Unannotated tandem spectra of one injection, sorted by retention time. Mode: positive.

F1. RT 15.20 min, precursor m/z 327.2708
• 69.0705	4
• 77.0059	95
• 81.0704	4
• 83.0861	4
• 95.0164	95
• 95.0860	4
• 97.1016	4
• 109.0319	4
• 109.1016	2
• 118.0321	13
• 147.0835	4
• 173.0990	2
• 309.2606	10
• 327.2710	100

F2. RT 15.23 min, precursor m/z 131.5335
• 78.9995	27
• 88.0047	100
• 96.0469	2
• 97.0099	9
• 100.0143	3
• 111.0205	6
• 115.9643	11
• 116.9720	4

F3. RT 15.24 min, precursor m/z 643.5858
• 113.0158	4
• 121.0138	4
• 137.0085	23
• 153.0034	45
• 155.0189	21
• 171.0139	100
• 178.0349	4
• 194.0296	9
• 391.3058	29
• 407.3037	4
• 414.3227	5
• 545.3307	4
• 590.6671	4
• 643.5886	36

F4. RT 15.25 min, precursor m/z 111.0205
• 78.9995	44
• 86.9564	4
• 88.0047	100
• 91.0060	5
• 97.0101	9
• 104.0700	4

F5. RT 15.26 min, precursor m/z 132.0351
• 78.9995	15
• 79.9972	15
• 88.0047	100
• 89.0024	64
• 91.0093	3
• 97.0100	16
• 98.0076	8
• 100.0142	6
• 111.0207	13
• 112.0184	4
• 115.9643	16
• 116.9720	2
• 117.9598	9

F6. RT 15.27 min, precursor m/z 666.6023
• 137.0085	14
• 153.0034	38
• 155.0190	22
• 171.0139	100
• 178.0350	3
• 194.0300	7
• 389.2905	3
• 391.3056	29
• 414.3216	4
• 625.5751	3
• 643.5871	27

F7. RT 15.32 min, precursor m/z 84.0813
• 56.0502	100
• 57.0343	5
• 57.0535	38
• 72.0216	4
• 84.0812	6

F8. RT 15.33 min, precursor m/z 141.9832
• 59.9309	8
• 63.0669	4
• 96.9257	4
• 97.0515	4
• 100.9571	14
• 118.9675	100
• 137.0291	4
• 141.9832	17

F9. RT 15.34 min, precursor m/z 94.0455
• 62.0245	50
• 71.0297	100
• 82.0143	3
• 94.0456	2

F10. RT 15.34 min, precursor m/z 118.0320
• 58.0658	3
• 59.0735	3
• 77.0059	62
• 95.0163	100
• 118.0321	24

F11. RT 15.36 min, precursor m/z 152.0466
• 69.9941	4
• 78.9995	21
• 88.0047	100
• 91.0090	4
• 97.0100	13
• 100.0144	6
• 111.0205	75
• 115.9642	12
• 133.9747	8
• 138.9800	10

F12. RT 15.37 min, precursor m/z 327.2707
• 69.0705	4
• 77.0059	99
• 81.0704	4
• 83.0861	4
• 95.0164	100
• 95.0860	4
• 97.1016	4
• 109.0321	3
• 109.1016	2
• 118.0321	12
• 147.0837	3
• 249.2577	2
• 309.2607	10
• 327.2710	93

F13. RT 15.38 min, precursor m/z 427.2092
• 61.9274	3
• 79.9188	3
• 80.0201	3
• 126.0864	3
• 143.0875	4
• 149.0447	5
• 167.0554	6
• 167.0680	15
• 315.0830	24
• 358.9107	3
• 427.2093	100

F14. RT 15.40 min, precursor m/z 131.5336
• 67.9278	4
• 78.9995	42
• 88.0048	100
• 97.0099	8
• 111.0205	10
• 115.9642	20

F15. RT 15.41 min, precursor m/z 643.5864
• 121.0139	3
• 137.0085	16
• 153.0033	41
• 155.0193	20
• 162.0404	3
• 171.0139	100
• 178.0347	4
• 194.0299	8
• 257.2905	3
• 389.2898	3
• 391.3057	40
• 414.3204	5
• 444.2718	3
• 643.5870	39

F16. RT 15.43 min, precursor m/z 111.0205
• 70.0656	7
• 77.9994	5
• 78.9995	33
• 84.0112	3
• 88.0048	100
• 97.0099	9

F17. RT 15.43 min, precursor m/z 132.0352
• 78.9996	23
• 79.9972	12
• 84.8665	3
• 88.0048	100
• 89.0025	71
• 97.0100	15
• 98.0076	9
• 100.0143	7
• 111.0205	12
• 111.0570	3
• 112.0182	10
• 115.9642	18
• 116.9721	4
• 117.9598	6

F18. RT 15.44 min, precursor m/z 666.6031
• 121.0138	2
• 137.0085	13
• 153.0034	36
• 155.0191	22
• 162.0400	2
• 171.0139	100
• 178.0350	4
• 194.0300	7
• 389.2900	3
• 391.3056	29
• 407.3003	2
• 414.3217	3
• 643.5874	26

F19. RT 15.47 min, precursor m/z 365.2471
• 157.0158	5
• 179.0363	5
• 189.0054	11
• 195.0678	5
• 199.0259	10
• 213.0418	21
• 217.0367	17
• 219.8051	5
• 227.0569	8
• 231.0525	11
• 281.1044	8
• 295.1197	9
• 363.1815	10
• 365.2471	100

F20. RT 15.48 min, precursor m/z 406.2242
• 181.0521	6
• 189.0056	11
• 195.0676	7
• 199.0265	11
• 213.0419	25
• 217.0369	15
• 227.0573	13
• 231.0526	11
• 281.1045	11
• 295.1204	13
• 347.2248	7
• 363.1823	12
• 365.1983	100
• 406.2263	9

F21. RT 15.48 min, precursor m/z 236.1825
• 75.0268	18
• 77.0423	8
• 87.9699	4
• 93.0371	34
• 99.0629	27
• 117.0733	100
• 135.0837	11
• 140.0889	12
• 145.1044	75
• 168.1203	9
• 195.1145	60
• 213.1670	48
• 218.1987	7
• 236.1833	16

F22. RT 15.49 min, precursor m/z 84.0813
• 56.0501	100
• 57.0472	5
• 57.0535	35
• 84.0812	13

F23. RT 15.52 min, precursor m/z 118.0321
• 59.0736	3
• 77.0059	79
• 95.0164	100
• 118.0321	18

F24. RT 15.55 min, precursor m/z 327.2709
• 69.0705	4
• 77.0059	100
• 81.0704	4
• 83.0861	4
• 95.0164	82
• 95.0860	3
• 97.1016	5
• 109.0320	3
• 118.0321	10
• 147.0836	2
• 173.0989	2
• 249.2574	3
• 309.2604	10
• 327.2709	96

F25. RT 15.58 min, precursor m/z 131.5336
• 64.0078	3
• 70.9864	3
• 78.9996	24
• 88.0048	100
• 97.0101	11
• 109.0317	3
• 111.0206	7
• 115.9643	15
• 116.9724	4

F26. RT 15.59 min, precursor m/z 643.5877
• 63.0646	3
• 121.0138	4
• 137.0084	19
• 153.0035	44
• 155.0189	18
• 171.0139	100
• 171.0976	3
• 178.0356	4
• 194.0300	7
• 207.0860	3
• 389.2897	6
• 391.3059	28
• 625.5798	3
• 643.5870	36

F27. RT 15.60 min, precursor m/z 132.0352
• 78.9996	19
• 79.9973	13
• 88.0048	100
• 89.0025	60
• 91.0092	4
• 97.0100	16
• 98.0078	8
• 100.0146	3
• 109.0151	2
• 111.0206	8
• 112.0186	5
• 115.9644	13
• 116.9722	3
• 117.9597	8

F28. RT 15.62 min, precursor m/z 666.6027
• 121.0137	5
• 137.0085	20
• 153.0034	43
• 155.0191	22
• 171.0139	100
• 178.0349	3
• 194.0299	8
• 389.2893	5
• 391.3056	33
• 407.3007	3
• 414.3217	5
• 625.5765	3
• 643.5872	31

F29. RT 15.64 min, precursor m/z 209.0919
• 72.0450	74
• 73.0483	26
• 96.9955	8
• 97.9952	7
• 120.0477	18
• 121.0468	17
• 121.0517	13
• 138.0580	12
• 139.0573	12
• 139.0623	6
• 174.0763	42
• 192.0684	6
• 192.0862	21
• 193.0713	100

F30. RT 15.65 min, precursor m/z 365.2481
• 53.8956	3
• 149.0232	5
• 156.8041	3
• 286.0396	4
• 288.2835	3
• 324.1998	4
• 350.9414	4
• 365.2477	100

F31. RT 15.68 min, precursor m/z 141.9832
• 59.9308	14
• 69.9079	4
• 84.0297	4
• 100.9569	12
• 112.0870	6
• 118.9675	100
• 141.9832	18

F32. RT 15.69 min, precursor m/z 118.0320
• 58.0658	4
• 59.0736	4
• 77.0059	62
• 95.0163	100
• 113.0269	2
• 118.0322	23

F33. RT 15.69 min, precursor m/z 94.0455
• 62.0245	34
• 71.0297	100
• 80.0349	3
• 82.0143	3
• 94.0455	3

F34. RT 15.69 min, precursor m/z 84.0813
• 50.9684	6
• 56.0502	100
• 57.0535	56
• 84.0813	10

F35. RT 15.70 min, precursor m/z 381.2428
• 121.1011	5
• 169.0265	2
• 185.9181	2
• 217.1411	4
• 228.9523	2
• 259.0965	3
• 261.1119	51
• 273.1123	2
• 276.9974	2
• 287.7683	2
• 349.2750	3
• 360.7835	2
• 363.1948	3
• 381.2415	100

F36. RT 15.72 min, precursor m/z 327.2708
• 69.0705	3
• 77.0059	100
• 81.0705	3
• 83.0861	4
• 95.0164	80
• 95.0861	3
• 97.1016	3
• 109.0318	3
• 111.1172	2
• 118.0322	10
• 147.0834	3
• 309.2606	10
• 327.2711	89

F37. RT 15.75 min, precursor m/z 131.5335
• 63.9547	3
• 69.0286	3
• 78.9995	28
• 88.0048	100
• 97.0099	8
• 102.8685	3
• 111.0206	8
• 115.9643	11
• 116.9721	6
• 119.0535	3

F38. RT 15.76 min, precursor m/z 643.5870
• 137.0086	19
• 153.0034	39
• 155.0192	21
• 162.0404	3
• 171.0139	100
• 178.0346	3
• 194.0297	9
• 389.2909	4
• 391.3053	28
• 407.3004	4
• 414.3214	5
• 535.0995	2
• 584.5515	2
• 643.5872	30

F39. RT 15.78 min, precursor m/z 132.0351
• 78.9995	20
• 79.9973	7
• 88.0048	100
• 89.0025	55
• 91.0093	2
• 97.0101	9
• 98.0077	6
• 100.0143	4
• 111.0206	10
• 112.0183	6
• 115.9643	15
• 116.9722	3
• 117.9598	8
• 118.9677	3

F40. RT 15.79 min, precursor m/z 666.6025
• 121.0136	2
• 137.0084	16
• 153.0034	41
• 155.0190	22
• 162.0400	2
• 171.0138	100
• 178.0349	5
• 194.0298	8
• 389.2899	3
• 391.3055	32
• 407.2998	3
• 414.3211	4
• 625.5743	2
• 643.5869	29

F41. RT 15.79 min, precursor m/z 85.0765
• 56.0501	2
• 58.0294	5
• 58.0658	13
• 68.0501	19
• 85.0766	100

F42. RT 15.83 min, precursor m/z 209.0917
• 72.0450	76
• 73.0483	27
• 96.9955	8
• 97.9950	6
• 120.0478	18
• 121.0471	15
• 121.0512	6
• 138.0583	15
• 139.0567	14
• 165.0767	7
• 174.0766	45
• 192.0688	5
• 192.0859	20
• 193.0717	100

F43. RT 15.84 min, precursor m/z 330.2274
• 121.0138	7
• 137.0085	19
• 153.0034	44
• 155.0189	20
• 171.0138	100
• 194.0297	6
• 221.1022	25
• 223.1178	22
• 239.1128	51
• 246.1336	6
• 262.1286	7
• 289.2013	10
• 307.2118	51
• 330.2266	5

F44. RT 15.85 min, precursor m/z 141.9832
• 59.9308	14
• 89.9474	5
• 100.9572	9
• 101.0712	5
• 101.8762	4
• 107.0838	5
• 112.0870	10
• 118.9676	100
• 120.8638	5
• 125.0718	5
• 127.0347	5
• 141.9832	18

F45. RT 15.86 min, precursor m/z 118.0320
• 58.0658	7
• 59.0736	8
• 77.0059	57
• 82.8883	2
• 95.0164	100
• 112.9671	3
• 118.0322	26

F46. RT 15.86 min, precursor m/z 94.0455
• 62.0245	40
• 67.0222	2
• 71.0297	100
• 80.0350	5
• 94.0454	5

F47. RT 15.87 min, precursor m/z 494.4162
• 52.9916	4
• 57.9613	5
• 68.8814	4
• 89.0602	69
• 97.9048	4
• 114.9116	5
• 133.0860	45
• 165.9666	5
• 177.1122	19
• 184.0731	9
• 283.1750	100
• 321.9023	5
• 417.1836	6
• 455.3127	11

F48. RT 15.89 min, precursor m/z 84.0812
• 56.0502	100
• 57.0472	11
• 57.0535	56
• 76.1050	4
• 84.0813	14

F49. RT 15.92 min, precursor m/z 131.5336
• 69.9943	4
• 70.0767	2
• 78.9995	27
• 88.0048	100
• 97.0102	4
• 111.0204	8
• 115.9644	13

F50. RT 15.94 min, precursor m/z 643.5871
• 121.0140	4
• 137.0085	20
• 153.0034	40
• 155.0191	21
• 171.0139	100
• 194.0296	8
• 389.2898	4
• 391.3057	32
• 407.2993	3
• 414.3206	3
• 493.2140	3
• 538.2451	3
• 625.5707	2
• 643.5870	33

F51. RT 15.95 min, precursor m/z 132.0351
• 78.9995	13
• 79.9971	13
• 88.0047	100
• 89.0025	71
• 97.0098	14
• 98.0077	9
• 100.0108	3
• 100.0144	8
• 111.0205	13
• 112.0182	11
• 115.9642	12
• 116.9721	3
• 117.9599	8
• 119.9926	2

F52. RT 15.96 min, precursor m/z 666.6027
• 121.0137	5
• 137.0084	17
• 153.0034	40
• 155.0190	23
• 171.0138	100
• 178.0349	3
• 194.0299	8
• 389.2898	4
• 391.3055	30
• 407.3000	2
• 414.3219	5
• 625.5751	3
• 643.5867	29

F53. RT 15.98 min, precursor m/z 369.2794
• 82.9332	59
• 86.0267	62
• 90.9109	63
• 93.0046	66
• 230.1342	75
• 333.1664	84
• 342.4053	71
• 352.3016	100

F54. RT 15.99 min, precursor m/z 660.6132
• 68.8894	5
• 137.0086	20
• 153.0034	60
• 155.0189	23
• 171.0138	100
• 244.8530	6
• 313.3291	6
• 318.3880	6
• 389.2893	6
• 391.3046	41
• 578.0767	6
• 625.5737	7
• 643.5865	83

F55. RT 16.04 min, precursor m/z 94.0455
• 62.0245	34
• 71.0297	100
• 71.8979	3
• 80.0346	4
• 85.0230	3
• 91.0693	3
• 94.0457	7

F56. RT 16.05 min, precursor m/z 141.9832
• 50.9336	6
• 59.9309	11
• 95.0513	5
• 95.0547	5
• 100.9575	10
• 118.9675	100
• 133.1601	6
• 141.9834	30

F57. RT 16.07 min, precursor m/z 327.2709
• 77.0059	70
• 81.0704	5
• 89.0602	4
• 95.0164	100
• 95.0860	4
• 97.1018	3
• 117.0368	4
• 118.0321	18
• 131.0526	3
• 145.0678	4
• 249.2578	4
• 281.2295	3
• 309.2605	8
• 327.2710	69

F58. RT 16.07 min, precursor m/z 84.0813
• 56.0502	100
• 57.0535	78
• 59.9075	5
• 62.9042	4
• 84.0814	11

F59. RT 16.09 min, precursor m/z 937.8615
• 180.9801	7
• 194.9959	16
• 196.9755	10
• 197.0115	26
• 198.9906	14
• 210.9908	15
• 213.0064	38
• 214.9856	44
• 229.0014	95
• 230.9809	7
• 247.0117	10
• 252.0169	6
• 435.2789	7
• 937.8611	100

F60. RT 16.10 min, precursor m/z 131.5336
• 78.9995	19
• 88.0048	100
• 97.0100	12
• 111.0204	8
• 115.9646	14
• 116.9720	5

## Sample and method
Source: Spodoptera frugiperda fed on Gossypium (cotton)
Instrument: Q Exactive
Preparation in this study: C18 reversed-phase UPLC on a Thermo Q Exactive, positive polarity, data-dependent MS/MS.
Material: larval faeces
Method: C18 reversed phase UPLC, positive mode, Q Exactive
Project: Massive Cotton pos gutcontent faeces
